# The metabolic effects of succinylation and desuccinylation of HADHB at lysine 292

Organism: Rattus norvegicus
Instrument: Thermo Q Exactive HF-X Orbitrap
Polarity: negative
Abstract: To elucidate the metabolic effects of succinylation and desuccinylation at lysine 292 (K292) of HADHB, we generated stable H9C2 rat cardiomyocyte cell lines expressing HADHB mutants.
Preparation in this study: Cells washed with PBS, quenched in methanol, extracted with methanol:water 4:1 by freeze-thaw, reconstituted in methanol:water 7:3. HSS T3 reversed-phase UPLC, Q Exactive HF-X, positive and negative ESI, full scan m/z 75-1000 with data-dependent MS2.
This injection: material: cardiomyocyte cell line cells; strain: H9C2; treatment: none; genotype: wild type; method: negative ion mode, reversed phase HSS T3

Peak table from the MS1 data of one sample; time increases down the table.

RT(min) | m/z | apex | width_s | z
1.46 | 125.0710 | 7.6e5 | 8 | -
1.46 | 197.8071 | 7.5e5 | 13 | -
1.46 | 280.9786 | 7.3e5 | 15 | -
1.46 | 267.1086 | 6.4e5 | 7 | -
1.46 | 145.0860 | 5.9e5 | 10 | -
1.46 | 554.8237 | 5.8e5 | 3 | -
1.46 | 181.0702 | 5.4e5 | 10 | -
1.48 | 169.0608 | 2.1e6 | 9 | -
1.48 | 463.1133 | 1.8e6 | 9 | -
1.48 | 298.9305 | 1.7e6 | 19 | -
1.48 | 97.0285 | 9.2e5 | 38 | -
1.48 | 340.9155 | 5.9e5 | 13 | -
1.48 | 89.0426 | 4.7e5 | 41 | -
1.48 | 234.9985 | 4.1e5 | 6 | -
1.49 | 305.0226 | 1.7e6 | 20 | -
1.49 | 258.9132 | 1.2e6 | 17 | -
1.49 | 242.0793 | 8.8e5 | 37 | -
1.49 | 157.0607 | 7.9e5 | 14 | -
1.49 | 236.8659 | 7.7e5 | 25 | -
1.49 | 323.0084 | 6.9e5 | 9 | -
1.49 | 217.0023 | 5.5e5 | 14 | -
1.49 | 410.8186 | 4.9e5 | 4 | -
1.50 | 376.1179 | 1.9e6 | 10 | -
1.50 | 401.1116 | 1.2e6 | 8 | -
1.50 | 485.0925 | 1.0e6 | 9 | -
1.50 | 261.0079 | 9.8e5 | 6 | -
1.50 | 239.0253 | 8.8e5 | 9 | -
1.50 | 301.0258 | 8.8e5 | 10 | -
1.50 | 117.0429 | 8.7e5 | 8 | -
1.50 | 423.0937 | 7.3e5 | 8 | -
1.50 | 191.0552 | 6.5e5 | 37 | -
1.50 | 245.1139 | 6.1e5 | 11 | -
1.50 | 163.0751 | 4.7e5 | 6 | -
1.51 | 364.0670 | 4.4e6 | 7 | -
1.51 | 266.0899 | 2.6e6 | 8 | -
1.51 | 424.9756 | 1.3e6 | 25 | -
1.51 | 89.9948 | 1.2e6 | 13 | -
1.51 | 197.0424 | 9.9e5 | 11 | -
1.51 | 92.0104 | 7.5e5 | 12 | -
1.51 | 127.0003 | 7.0e5 | 7 | -
1.51 | 238.9282 | 6.8e5 | 17 | -
1.51 | 98.9631 | 6.4e5 | 15 | -
1.51 | 79.9563 | 6.1e5 | 13 | -
1.51 | 618.9216 | 6.1e5 | 25 | -
1.51 | 199.0184 | 5.4e5 | 5 | -
1.51 | 216.0871 | 4.9e5 | 10 | -
1.51 | 173.1170 | 4.8e5 | 4 | -
1.53 | 100.0030 | 9.7e5 | 15 | -
1.53 | 353.0040 | 6.2e5 | 8 | -
1.53 | 107.0240 | 6.1e5 | 20 | -
1.53 | 119.0379 | 5.5e5 | 3 | -
1.53 | 75.5157 | 5.0e5 | 5 | -
1.53 | 566.0466 | 4.1e5 | 3 | -
1.54 | 145.0495 | 3.5e6 | 28 | -
1.54 | 356.1205 | 1.0e6 | 9 | -
1.54 | 613.1439 | 5.9e5 | 5 | -
1.54 | 148.9791 | 5.8e5 | 11 | -
1.54 | 310.4841 | 5.6e5 | 4 | -
1.54 | 162.8925 | 5.0e5 | 13 | -
1.55 | 151.0423 | 2.8e6 | 9 | -
1.55 | 85.0032 | 9.1e5 | 19 | -
1.55 | 130.0581 | 6.5e5 | 11 | -
1.55 | 354.8274 | 5.7e5 | 10 | -
1.55 | 82.0286 | 4.8e5 | 9 | -
1.55 | 141.0911 | 4.8e5 | 10 | -
1.56 | 92.0242 | 7.9e5 | 31 | -
1.58 | 113.0233 | 2.9e6 | 284 | -
1.58 | 633.1293 | 5.7e5 | 4 | -
1.58 | 238.9110 | 4.6e5 | 12 | -
1.58 | 94.9797 | 4.5e5 | 8 | -
1.59 | 215.9816 | 1.3e6 | 18 | -
1.59 | 95.0240 | 1.2e6 | 38 | -
1.59 | 327.9343 | 9.1e5 | 15 | -
1.59 | 284.4531 | 7.7e5 | 5 | -
1.59 | 240.4841 | 5.8e5 | 15 | -
1.59 | 174.9458 | 5.5e5 | 16 | -
1.59 | 401.0157 | 5.2e5 | 4 | -
1.60 | 388.0143 | 5.5e5 | 7 | -
1.60 | 250.8596 | 5.4e5 | 13 | -
1.60 | 208.9306 | 5.3e5 | 3 | -
1.61 | 157.0125 | 4.6e5 | 17 | -
1.61 | 169.0497 | 4.6e5 | 4 | -
1.63 | 443.0189 | 9.2e5 | 32 | -
1.63 | 377.0323 | 6.8e5 | 9 | -
1.63 | 156.9164 | 4.6e5 | 6 | -
1.64 | 147.0652 | 5.8e5 | 13 | -
1.64 | 410.0803 | 5.5e5 | 17 | -
1.64 | 213.1489 | 4.6e5 | 13 | -
1.65 | 366.0323 | 1.7e6 | 15 | -
1.65 | 96.0081 | 9.1e5 | 26 | -
1.65 | 185.0560 | 6.8e5 | 28 | -
1.65 | 145.0861 | 4.8e5 | 7 | -
1.66 | 99.0078 | 1.5e6 | 176 | -
1.66 | 96.9802 | 8.1e5 | 28 | -
1.66 | 122.0316 | 5.2e5 | 5 | -
1.66 | 507.9911 | 5.0e5 | 7 | -
1.68 | 284.0904 | 1.2e6 | 7 | -
1.68 | 91.0026 | 5.4e5 | 7 | -
1.68 | 363.9702 | 4.5e5 | 13 | -
1.68 | 109.0284 | 4.3e5 | 9 | -
1.69 | 131.0339 | 2.4e6 | 62 | -
1.69 | 223.0328 | 2.0e6 | 8 | -
1.69 | 431.1689 | 1.2e6 | 9 | -
1.69 | 612.1427 | 8.4e5 | 11 | -
1.69 | 399.9461 | 8.3e5 | 13 | -
1.69 | 289.9443 | 7.2e5 | 7 | -
1.69 | 173.1170 | 6.0e5 | 6 | -
1.69 | 155.0339 | 5.2e5 | 25 | -
1.69 | 96.7185 | 4.6e5 | 22 | -
1.69 | 291.9416 | 4.6e5 | 3 | -
1.70 | 180.0659 | 3.9e6 | 7 | 1
1.70 | 116.0342 | 2.4e6 | 88 | -
1.70 | 196.0604 | 1.7e6 | 7 | -
1.70 | 190.0265 | 1.5e6 | 7 | -
1.70 | 361.4855 | 9.6e5 | 10 | -
1.70 | 343.9860 | 9.5e5 | 11 | -
1.70 | 163.5212 | 5.5e5 | 6 | -
1.70 | 328.0589 | 5.2e5 | 20 | -
1.70 | 249.0488 | 4.9e5 | 4 | -
1.71 | 471.0888 | 2.5e6 | 6 | -
1.71 | 403.9899 | 2.3e6 | 10 | -
1.71 | 506.9910 | 1.8e6 | 46 | -
1.71 | 202.0447 | 1.4e6 | 7 | -
1.71 | 102.0186 | 1.3e6 | 16 | -
1.71 | 304.0325 | 1.2e6 | 14 | -
1.71 | 198.0766 | 7.7e5 | 10 | -
1.71 | 461.9484 | 7.6e5 | 13 | -
1.71 | 515.1393 | 6.6e5 | 5 | -
1.71 | 300.0033 | 6.4e5 | 9 | -
1.71 | 353.0042 | 6.1e5 | 13 | -
1.71 | 162.0547 | 5.0e5 | 5 | -
1.72 | 200.0469 | 3.8e6 | 9 | -
1.72 | 341.9883 | 2.8e6 | 11 | -
1.72 | 329.1491 | 1.9e6 | 7 | -
1.72 | 409.0900 | 1.8e6 | 7 | -
1.72 | 279.9880 | 1.2e6 | 11 | -
1.72 | 433.1355 | 1.2e6 | 9 | -
1.72 | 276.0852 | 1.1e6 | 9 | -
1.72 | 281.9853 | 7.9e5 | 10 | -
1.72 | 140.0344 | 7.7e5 | 46 | -
1.72 | 329.0826 | 7.1e5 | 12 | -
1.72 | 253.2171 | 6.9e5 | 30 | -
1.72 | 647.9293 | 6.3e5 | 14 | -
1.72 | 238.0036 | 5.8e5 | 10 | -
1.72 | 467.0498 | 4.6e5 | 7 | -
1.72 | 187.1074 | 4.1e5 | 9 | -
1.74 | 214.0708 | 1.5e6 | 7 | -
1.74 | 107.0240 | 7.0e5 | 3 | -
1.74 | 240.4840 | 6.7e5 | 19 | -
1.74 | 126.0298 | 6.2e5 | 16 | -
1.74 | 136.0506 | 6.1e5 | 20 | -
1.74 | 284.4536 | 5.5e5 | 12 | -
1.74 | 149.0234 | 4.6e5 | 11 | -
1.75 | 86.0236 | 1.3e6 | 19 | -
1.75 | 113.0343 | 1.2e6 | 24 | -
1.75 | 723.9745 | 1.0e6 | 10 | -
1.75 | 147.0503 | 5.6e5 | 4 | -
1.76 | 125.0345 | 3.1e6 | 9 | -
1.76 | 328.0779 | 2.1e6 | 16 | -
1.76 | 114.0186 | 1.6e6 | 37 | -
1.76 | 422.1565 | 1.1e6 | 5 | -
1.76 | 152.0015 | 7.7e5 | 15 | -
1.76 | 140.0455 | 6.0e5 | 7 | -
1.76 | 180.9889 | 5.3e5 | 20 | -
1.76 | 168.9897 | 5.2e5 | 22 | -
1.76 | 136.0986 | 4.8e5 | 10 | -
1.76 | 156.9157 | 4.2e5 | 11 | -
1.77 | 527.9699 | 2.8e6 | 41 | 1
1.77 | 277.0596 | 2.5e6 | 7 | -
1.77 | 317.0990 | 1.7e6 | 7 | -
1.77 | 558.9006 | 1.5e6 | 37 | -
1.77 | 241.0822 | 1.1e6 | 7 | -
1.77 | 147.0111 | 9.8e5 | 11 | -
1.77 | 279.0564 | 9.8e5 | 7 | -
1.77 | 283.9544 | 8.6e5 | 29 | -
1.77 | 127.0139 | 6.4e5 | 34 | -
1.77 | 162.8926 | 5.3e5 | 31 | -
1.79 | 428.0255 | 6.3e5 | 18 | -
1.80 | 547.9575 | 2.2e6 | 52 | -
1.80 | 567.9165 | 1.6e6 | 37 | -
1.80 | 231.0440 | 1.0e6 | 30 | -
1.80 | 278.1140 | 1.0e6 | 7 | -
1.80 | 301.1033 | 6.1e5 | 5 | -
1.80 | 282.4558 | 6.0e5 | 10 | -
1.80 | 377.0326 | 5.5e5 | 12 | -
1.81 | 327.9346 | 7.6e5 | 28 | -
1.81 | 549.9528 | 7.3e5 | 37 | -
1.81 | 280.9790 | 7.2e5 | 25 | -
1.81 | 97.9727 | 5.7e5 | 25 | -
1.81 | 540.3135 | 5.5e5 | 3 | -
1.82 | 308.9574 | 2.2e6 | 76 | -
1.82 | 165.0181 | 1.9e6 | 19 | -
1.82 | 618.9216 | 7.1e5 | 24 | -
1.82 | 259.0221 | 4.8e5 | 22 | -
1.82 | 184.8855 | 4.4e5 | 9 | -
1.84 | 260.9757 | 2.1e6 | 24 | -
1.84 | 199.0586 | 6.6e5 | 11 | -
1.85 | 82.0286 | 5.5e5 | 4 | -
1.85 | 219.0768 | 4.2e5 | 5 | -
1.86 | 265.0933 | 5.4e6 | 7 | 1
